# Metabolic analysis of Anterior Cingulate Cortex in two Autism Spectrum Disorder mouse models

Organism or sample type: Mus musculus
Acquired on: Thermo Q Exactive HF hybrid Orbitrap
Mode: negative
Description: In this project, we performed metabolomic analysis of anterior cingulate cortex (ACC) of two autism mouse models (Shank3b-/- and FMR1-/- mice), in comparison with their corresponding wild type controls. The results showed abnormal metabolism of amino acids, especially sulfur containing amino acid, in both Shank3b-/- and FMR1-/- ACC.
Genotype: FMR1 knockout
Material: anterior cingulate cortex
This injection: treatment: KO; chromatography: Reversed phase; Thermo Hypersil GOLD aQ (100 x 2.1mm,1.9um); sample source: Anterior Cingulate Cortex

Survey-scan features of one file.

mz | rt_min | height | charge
236.0419 | 9.87 | 1.3e5 | -
115.9164 | 9.90 | 1.3e5 | -
115.8980 | 9.91 | 2.7e5 | 1
116.9055 | 9.91 | 1.8e5 | -
235.9097 | 9.91 | 1.5e5 | -
302.2343 | 9.92 | 9.8e4 | -
235.9882 | 9.95 | 1.0e5 | -
115.9433 | 9.95 | 2.8e5 | -
173.1188 | 9.98 | 2.5e5 | -
115.8991 | 9.98 | 2.7e5 | -
115.9446 | 9.99 | 2.1e5 | -
116.9061 | 9.99 | 1.7e5 | -
115.8980 | 10.00 | 2.7e5 | 1
297.1351 | 10.00 | 1.2e5 | -
235.9119 | 10.03 | 1.0e5 | -
115.8979 | 10.04 | 2.6e5 | -
116.9054 | 10.04 | 1.7e5 | -
199.1344 | 10.04 | 1.6e5 | -
115.9430 | 10.05 | 2.7e5 | -
116.9511 | 10.05 | 1.8e5 | -
241.0737 | 10.07 | 1.1e5 | -
228.1610 | 10.07 | 6.3e5 | 1
221.0824 | 10.07 | 2.1e5 | -
236.0385 | 10.08 | 1.4e5 | 1
236.0420 | 10.08 | 1.3e5 | -
115.9442 | 10.09 | 2.9e5 | -
115.9163 | 10.09 | 1.4e5 | -
235.9057 | 10.11 | 1.1e5 | -
115.8978 | 10.12 | 2.8e5 | -
115.9429 | 10.13 | 2.8e5 | -
434.1977 | 10.13 | 2.0e5 | 1
116.9523 | 10.13 | 1.8e5 | -
115.8985 | 10.15 | 2.8e5 | -
129.0925 | 10.16 | 9.0e5 | 1
165.0413 | 10.17 | 4.9e5 | -
149.0100 | 10.17 | 2.9e5 | -
570.1694 | 10.17 | 1.1e5 | 2
235.9092 | 10.18 | 1.4e5 | -
115.9162 | 10.18 | 1.4e5 | -
116.9070 | 10.20 | 1.5e5 | -
235.9058 | 10.25 | 1.2e5 | -
115.9164 | 10.28 | 1.2e5 | -
115.9269 | 10.29 | 1.1e5 | -
163.0770 | 10.30 | 1.5e5 | -
141.0926 | 10.31 | 1.5e5 | -
116.9072 | 10.31 | 1.6e5 | -
115.8995 | 10.33 | 2.7e5 | -
115.9257 | 10.33 | 1.5e5 | -
115.9162 | 10.34 | 1.3e5 | -
387.2398 | 10.36 | 9.8e4 | -
235.9078 | 10.37 | 1.3e5 | -
265.1121 | 10.37 | 1.1e5 | -
115.8993 | 10.40 | 2.8e5 | -
116.9070 | 10.40 | 1.6e5 | -
235.9112 | 10.40 | 1.2e5 | -
116.9329 | 10.40 | 1.2e5 | -
160.9726 | 10.42 | 9.5e4 | -
472.2387 | 10.43 | 1.2e5 | 1
115.9161 | 10.44 | 1.3e5 | -
115.9430 | 10.44 | 2.8e5 | 1
274.0490 | 10.45 | 1.1e5 | -
115.9256 | 10.45 | 1.4e5 | -
160.9570 | 10.47 | 1.4e5 | -
162.9542 | 10.47 | 9.5e4 | -
223.0288 | 10.48 | 1.7e5 | -
369.2290 | 10.49 | 4.4e5 | 1
116.9071 | 10.51 | 1.5e5 | -
235.9117 | 10.51 | 1.0e5 | -
115.9163 | 10.52 | 1.3e5 | -
236.0426 | 10.52 | 1.1e5 | -
116.9527 | 10.53 | 1.5e5 | -
301.1598 | 10.55 | 2.0e5 | -
1285.6456 | 10.57 | 1.1e5 | -
115.8995 | 10.57 | 2.6e5 | -
116.9320 | 10.57 | 1.3e5 | -
1285.3961 | 10.57 | 9.6e4 | 2
115.9438 | 10.58 | 2.8e5 | -
1286.3945 | 10.58 | 9.8e4 | -
115.9168 | 10.59 | 1.2e5 | -
1250.5909 | 10.61 | 1.5e5 | 3
160.9004 | 10.62 | 9.5e4 | -
115.9161 | 10.64 | 1.4e5 | -
243.1607 | 10.65 | 6.3e5 | 1
115.9172 | 10.66 | 1.2e5 | -
201.1501 | 10.67 | 1.9e5 | -
236.0421 | 10.70 | 1.0e5 | -
235.9112 | 10.70 | 9.9e4 | -
115.8994 | 10.70 | 2.6e5 | -
173.1188 | 10.71 | 2.6e5 | -
498.1930 | 10.72 | 2.1e5 | 1
116.9069 | 10.72 | 1.7e5 | -
115.9161 | 10.74 | 1.4e5 | -
115.9172 | 10.75 | 1.4e5 | -
255.0703 | 10.78 | 1.6e5 | -
144.1115 | 10.80 | 1.4e5 | -
413.0358 | 10.80 | 1.1e5 | -
115.9441 | 10.80 | 3.0e5 | -
236.0755 | 10.80 | 2.1e5 | -
353.0143 | 10.81 | 1.3e5 | -
342.1018 | 10.81 | 9.8e4 | -
318.0787 | 10.82 | 1.4e5 | -
225.1501 | 10.82 | 9.3e4 | -
235.9115 | 10.84 | 1.0e5 | -
185.1187 | 10.84 | 1.5e5 | -
116.9329 | 10.85 | 1.6e5 | -
223.0288 | 10.86 | 2.6e5 | -
211.1345 | 10.86 | 9.4e4 | -
259.1093 | 10.86 | 4.2e5 | 1
293.0974 | 10.87 | 3.2e5 | 1
236.0413 | 10.87 | 1.2e5 | -
255.1606 | 10.88 | 1.1e5 | -
213.1501 | 10.88 | 1.8e5 | -
115.9161 | 10.90 | 1.3e5 | -
235.9098 | 10.91 | 1.0e5 | -
115.9431 | 10.93 | 2.8e5 | -
116.9510 | 10.93 | 1.8e5 | -
202.0912 | 10.94 | 7.7e5 | 1
236.0967 | 10.94 | 1.5e5 | -
115.9162 | 10.95 | 1.3e5 | -
369.2290 | 10.97 | 1.1e6 | 1
177.0926 | 10.97 | 4.0e5 | 1
193.0874 | 10.99 | 1.2e5 | -
1154.5685 | 11.00 | 1.2e5 | -
232.9350 | 11.02 | 1.3e5 | -
160.9008 | 11.03 | 9.3e4 | -
116.9071 | 11.04 | 1.7e5 | -
115.9161 | 11.04 | 1.5e5 | -
236.0420 | 11.04 | 1.1e5 | -
187.1344 | 11.05 | 1.1e5 | -
236.0789 | 11.06 | 1.2e5 | -
115.9168 | 11.07 | 1.6e5 | -
367.2131 | 11.07 | 1.4e5 | -
116.9332 | 11.07 | 1.3e5 | -
115.9275 | 11.07 | 1.2e5 | -
115.8992 | 11.08 | 3.0e5 | -
222.0777 | 11.11 | 2.4e5 | -
236.0384 | 11.11 | 1.1e5 | -
115.9436 | 11.11 | 3.1e5 | 1
1371.1226 | 11.14 | 1.3e5 | 2
1371.3747 | 11.14 | 1.4e5 | 2
324.2188 | 11.16 | 1.1e5 | -
173.1188 | 11.17 | 1.3e5 | -
315.1754 | 11.18 | 3.8e5 | 1
353.2341 | 11.18 | 2.4e5 | 1
115.8979 | 11.19 | 3.2e5 | -
116.9054 | 11.19 | 1.9e5 | -
299.0271 | 11.22 | 1.3e5 | -
115.9446 | 11.23 | 2.5e5 | -
370.2323 | 11.23 | 1.5e5 | -
212.0756 | 11.24 | 6.6e5 | 1
115.9162 | 11.24 | 1.5e5 | -
369.2290 | 11.25 | 6.0e5 | -
115.8983 | 11.25 | 3.1e5 | -
116.9058 | 11.26 | 1.8e5 | -
160.8985 | 11.26 | 1.1e5 | -
116.9319 | 11.27 | 1.3e5 | -
383.2562 | 11.28 | 3.9e5 | 1
323.2347 | 11.28 | 3.6e5 | -
115.9442 | 11.32 | 3.1e5 | -
236.0392 | 11.32 | 1.0e5 | -
315.1972 | 11.32 | 3.7e5 | 1
115.9165 | 11.32 | 1.4e5 | -
333.2080 | 11.33 | 4.3e5 | 1
257.1763 | 11.34 | 2.6e5 | -
283.1922 | 11.34 | 1.1e5 | -
1069.8643 | 11.35 | 2.8e5 | 1
329.1767 | 11.35 | 1.4e5 | -
1069.1956 | 11.36 | 2.1e5 | 3
641.5158 | 11.36 | 1.4e5 | -
1070.1981 | 11.36 | 2.1e5 | -
200.1741 | 11.36 | 1.4e5 | -
641.3152 | 11.36 | 1.3e5 | -
215.1657 | 11.38 | 3.0e5 | -
1070.5317 | 11.38 | 1.4e5 | -
207.1395 | 11.38 | 9.4e4 | -
329.2341 | 11.39 | 3.0e5 | -
209.1188 | 11.39 | 9.4e4 | -
116.9527 | 11.41 | 1.7e5 | -
115.8991 | 11.42 | 3.0e5 | -
116.9051 | 11.43 | 1.7e5 | -
115.9432 | 11.45 | 3.1e5 | 1
116.9513 | 11.45 | 1.9e5 | -
236.0383 | 11.45 | 9.7e4 | -
202.9495 | 11.46 | 1.5e5 | -
256.1924 | 11.46 | 1.2e5 | -
233.1188 | 11.47 | 9.5e5 | 1
189.1289 | 11.47 | 4.8e5 | 1
271.2073 | 11.47 | 2.9e5 | 1
251.1293 | 11.48 | 2.0e5 | -
451.1440 | 11.48 | 1.2e5 | 1
705.2995 | 11.48 | 1.0e5 | 1
115.9249 | 11.49 | 1.7e5 | -
115.9253 | 11.49 | 1.7e5 | -
116.9330 | 11.49 | 1.5e5 | -
269.1764 | 11.50 | 1.2e5 | -
241.0875 | 11.51 | 1.7e5 | -
386.2557 | 11.51 | 1.1e5 | -
227.1659 | 11.51 | 1.7e5 | -
388.2714 | 11.51 | 1.6e5 | -
383.2446 | 11.52 | 2.0e5 | 1
115.8991 | 11.53 | 2.9e5 | -
115.9161 | 11.53 | 1.6e5 | -
160.8988 | 11.53 | 1.1e5 | -
269.0859 | 11.54 | 2.3e5 | -
429.2438 | 11.54 | 1.1e5 | -
137.8923 | 11.54 | 1.0e5 | -
241.1643 | 11.57 | 1.1e5 | -
115.8979 | 11.58 | 3.1e5 | -
187.1344 | 11.60 | 4.6e5 | 1
1403.7217 | 11.61 | 1.9e5 | -
1122.7730 | 11.61 | 1.0e5 | -
801.2648 | 11.61 | 1.0e5 | -
1402.9688 | 11.62 | 2.6e5 | -
1122.5732 | 11.62 | 1.2e5 | -
1403.4710 | 11.62 | 2.1e5 | -
934.9774 | 11.62 | 9.6e4 | -
115.8985 | 11.63 | 2.9e5 | -
1122.1736 | 11.63 | 1.4e5 | -
1122.3742 | 11.63 | 1.2e5 | -
251.1658 | 11.64 | 3.0e5 | 1
1402.7186 | 11.64 | 1.8e5 | 2
1403.9691 | 11.65 | 1.0e5 | -
240.1611 | 11.66 | 6.7e5 | -
287.2234 | 11.67 | 1.2e5 | -
353.2342 | 11.67 | 3.1e5 | -
231.9392 | 11.67 | 2.5e5 | -
370.0704 | 11.67 | 1.4e5 | -
299.0270 | 11.67 | 1.2e5 | -
199.1344 | 11.68 | 1.7e5 | -
155.1082 | 11.68 | 1.3e5 | -
323.1543 | 11.68 | 9.9e4 | -
115.9255 | 11.69 | 2.0e5 | -
1445.1290 | 11.70 | 1.1e5 | -
241.1451 | 11.71 | 3.6e5 | 1
115.9160 | 11.71 | 1.5e5 | -
115.9445 | 11.72 | 2.6e5 | -
116.9527 | 11.72 | 1.6e5 | -
593.1318 | 11.73 | 1.6e5 | 1
329.1912 | 11.73 | 4.8e5 | 1
405.2292 | 11.73 | 1.0e5 | -
199.8515 | 11.76 | 3.3e5 | -
305.0825 | 11.76 | 1.1e5 | -
339.2296 | 11.77 | 1.5e5 | -
115.9431 | 11.79 | 3.0e5 | 1
316.7797 | 11.81 | 5.7e5 | -
445.1880 | 11.81 | 2.4e5 | 1
115.9163 | 11.81 | 1.4e5 | -
317.7799 | 11.82 | 2.1e5 | -
116.9513 | 11.83 | 1.8e5 | -
201.1500 | 11.85 | 1.8e5 | -
228.9464 | 11.85 | 2.5e5 | -
227.1659 | 11.85 | 1.1e5 | -
129.0215 | 11.86 | 1.1e5 | -
524.2446 | 11.86 | 9.7e4 | -
351.2184 | 11.87 | 6.8e5 | 1
116.9070 | 11.88 | 1.5e5 | -
220.1474 | 11.89 | 5.0e5 | -
393.1020 | 11.89 | 2.5e5 | 1
213.1502 | 11.89 | 1.5e5 | -
239.1295 | 11.91 | 4.8e5 | 1
195.1394 | 11.91 | 4.3e5 | 1
115.9157 | 11.91 | 1.4e5 | -
249.1501 | 11.92 | 1.3e5 | -
261.8614 | 11.92 | 1.1e5 | -
304.0532 | 11.92 | 3.5e5 | -
271.1921 | 11.92 | 1.9e5 | -
333.2080 | 11.93 | 4.2e5 | 1
315.1973 | 11.93 | 3.9e5 | 1
233.1189 | 11.93 | 1.7e5 | -
196.0264 | 11.94 | 1.8e5 | -
309.1714 | 11.94 | 1.5e5 | -
296.1332 | 11.94 | 1.0e5 | -
223.0194 | 11.96 | 1.7e5 | -
229.1814 | 11.97 | 2.0e5 | -
119.9247 | 11.97 | 1.8e5 | -
187.1344 | 11.97 | 1.7e5 | -
259.8648 | 11.97 | 1.2e5 | -
309.0378 | 11.97 | 1.2e5 | -
115.8986 | 11.97 | 3.8e5 | -
349.2026 | 11.97 | 3.1e5 | 1
116.9057 | 11.97 | 2.0e5 | -
506.1974 | 11.98 | 8.6e5 | 1
420.2516 | 11.98 | 5.3e5 | 1
205.9428 | 11.98 | 2.5e5 | -
128.9502 | 11.98 | 1.9e5 | -
197.0228 | 11.98 | 1.8e5 | -
132.9430 | 11.98 | 1.4e5 | -
410.2225 | 11.98 | 1.4e5 | -
749.4987 | 11.98 | 1.4e5 | 1
375.2193 | 11.98 | 1.2e5 | -
115.9163 | 11.99 | 1.7e5 | -
144.9238 | 11.99 | 1.2e5 | -
377.2011 | 11.99 | 5.5e5 | 1
285.2078 | 11.99 | 2.5e5 | -
377.2337 | 11.99 | 1.4e5 | -
270.2080 | 12.00 | 2.9e5 | -
327.2184 | 12.00 | 9.7e4 | -
264.0343 | 12.01 | 5.7e5 | -
299.7769 | 12.01 | 1.3e5 | -
279.1277 | 12.01 | 1.1e5 | -
349.0565 | 12.01 | 1.0e5 | -
115.9440 | 12.01 | 3.8e5 | -
279.0463 | 12.02 | 1.2e5 | -
211.1345 | 12.02 | 1.0e5 | -
245.1763 | 12.04 | 1.8e5 | -
1211.8103 | 12.04 | 9.6e4 | 2
203.9464 | 12.05 | 8.6e5 | -
283.1922 | 12.05 | 2.6e5 | 1
115.9236 | 12.05 | 3.2e5 | -
242.8505 | 12.05 | 2.6e5 | 1
116.9311 | 12.05 | 2.1e5 | -
140.9309 | 12.05 | 1.8e5 | -
162.9400 | 12.05 | 1.3e5 | -
325.1488 | 12.06 | 3.7e5 | -
485.0920 | 12.07 | 4.7e5 | 1
265.1086 | 12.07 | 2.1e5 | -
287.0388 | 12.07 | 1.8e5 | -
599.1036 | 12.07 | 1.6e5 | 1
421.1436 | 12.07 | 1.4e5 | -
413.2489 | 12.07 | 1.2e5 | -
510.0918 | 12.07 | 1.2e5 | -
217.8544 | 12.08 | 1.1e6 | -
111.2974 | 12.08 | 5.4e5 | -
511.0885 | 12.08 | 4.7e5 | 1
555.0954 | 12.08 | 3.4e5 | 1
260.8611 | 12.08 | 3.3e5 | -
111.2999 | 12.08 | 2.4e5 | -
162.9345 | 12.08 | 2.0e5 | -
611.0143 | 12.08 | 2.0e5 | 1
585.0178 | 12.08 | 1.9e5 | 1
111.5484 | 12.08 | 1.5e5 | -
141.9290 | 12.08 | 8.1e5 | -
135.8952 | 12.08 | 3.0e5 | -
499.1773 | 12.08 | 2.7e5 | 1
498.1804 | 12.08 | 1.8e5 | -
562.1266 | 12.08 | 1.5e5 | 1
554.0990 | 12.08 | 1.4e5 | -
132.9006 | 12.08 | 1.4e5 | -
457.2052 | 12.08 | 1.3e5 | -
236.0401 | 12.08 | 9.7e4 | -
136.8921 | 12.09 | 9.0e5 | -
143.9254 | 12.09 | 3.7e5 | -
249.1172 | 12.09 | 2.8e5 | -
598.1063 | 12.09 | 1.1e5 | -
116.9337 | 12.09 | 1.1e5 | -
161.9360 | 12.10 | 1.0e6 | -
238.0378 | 12.10 | 1.4e5 | -
157.9451 | 12.10 | 1.2e5 | -
243.9586 | 12.11 | 7.6e5 | -
214.8599 | 12.11 | 5.0e5 | -
241.1815 | 12.11 | 4.3e5 | 1
297.0479 | 12.11 | 3.0e5 | -
289.0320 | 12.11 | 1.4e5 | -
543.2975 | 12.11 | 3.0e5 | 1
245.9547 | 12.11 | 2.0e5 | -
309.1715 | 12.12 | 3.8e5 | 1
278.0499 | 12.12 | 1.4e5 | -
334.0841 | 12.13 | 3.4e5 | -
239.1271 | 12.13 | 2.0e5 | -
331.2499 | 12.14 | 2.5e5 | 1
333.0865 | 12.14 | 2.3e5 | -
254.1768 | 12.14 | 1.0e5 | -
236.0385 | 12.14 | 9.5e4 | -
287.2235 | 12.14 | 8.0e5 | 1
218.8527 | 12.14 | 2.5e5 | -
274.8769 | 12.14 | 1.8e5 | -
215.1658 | 12.14 | 1.7e5 | -
223.1345 | 12.14 | 1.4e5 | -
235.1219 | 12.14 | 1.1e5 | -
343.8841 | 12.14 | 9.3e4 | -
353.2341 | 12.15 | 4.8e5 | 1
308.0413 | 12.15 | 1.8e5 | -
314.7854 | 12.15 | 1.2e5 | -
283.1016 | 12.16 | 2.7e5 | -
258.8652 | 12.16 | 1.2e5 | -
259.1921 | 12.16 | 1.1e5 | -
344.8804 | 12.17 | 1.1e5 | -
303.0568 | 12.17 | 1.0e5 | -
115.9445 | 12.17 | 2.9e5 | -
222.0230 | 12.17 | 1.9e5 | -
1165.2942 | 12.17 | 1.5e5 | -
229.9430 | 12.17 | 9.2e5 | -
288.0352 | 12.17 | 2.3e5 | -
332.0424 | 12.17 | 1.2e5 | -
234.8205 | 12.17 | 9.6e4 | -
351.2184 | 12.18 | 3.6e5 | 1
381.2653 | 12.18 | 1.3e5 | -
160.8997 | 12.18 | 1.1e5 | -
116.9065 | 12.19 | 2.1e5 | -
331.0459 | 12.19 | 1.2e5 | -
169.1239 | 12.20 | 1.5e5 | -
224.0278 | 12.21 | 6.2e5 | 1
225.0258 | 12.21 | 4.8e5 | -
240.0590 | 12.21 | 3.5e5 | -
241.0571 | 12.21 | 2.7e5 | -
177.0166 | 12.21 | 2.1e5 | -
190.0752 | 12.21 | 1.8e5 | -
350.0527 | 12.21 | 1.2e5 | -
322.1953 | 12.21 | 9.4e4 | -
257.9742 | 12.21 | 1.6e5 | -
